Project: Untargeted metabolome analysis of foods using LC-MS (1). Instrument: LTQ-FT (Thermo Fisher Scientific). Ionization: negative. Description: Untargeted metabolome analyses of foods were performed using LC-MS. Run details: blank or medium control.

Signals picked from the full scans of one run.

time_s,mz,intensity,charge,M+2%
5595,830.417,2.4e3,1,69
5598,784.448,1.6e4,1,61
5598,804.506,6.1e3,1,-
5598,794.477,4.9e3,1,33
5598,1078.767,4.4e3,1,-
5598,620.181,4.2e3,-,-
5598,524.193,2.6e3,-,-
5598,1089.800,2.6e3,-,-
5615,649.089,3.3e3,1,53
5641,407.266,5.5e3,1,-
5655,784.448,2.0e4,1,55
5655,804.506,8.3e3,1,-
5655,854.489,6.0e3,1,-
5655,794.477,5.8e3,-,-
5655,1078.768,5.7e3,-,-
5655,1088.797,5.5e3,-,-
5655,620.181,4.0e3,-,-
5655,550.141,4.0e3,-,-
5655,844.459,4.0e3,-,-
5655,552.138,3.1e3,-,-
5655,798.428,2.7e3,-,-
5655,490.130,2.6e3,-,-
5655,570.199,2.5e3,-,-
5655,492.127,2.5e3,-,-
5655,524.193,2.4e3,-,-
5655,830.417,2.3e3,1,59
5658,816.438,2.2e3,-,-
5672,532.131,2.4e3,-,-
5678,544.967,4.5e3,-,-
5678,299.259,3.8e3,-,-
5680,480.970,2.0e4,-,-
5689,784.448,1.9e4,1,63
5689,804.505,8.0e3,1,-
5689,550.141,4.8e3,1,70
5689,575.143,3.6e3,-,-
5689,798.427,3.5e3,-,-
5689,481.137,3.3e3,-,-
5689,844.459,3.2e3,1,-
5689,800.424,2.6e3,1,-
5689,788.441,2.5e3,1,-
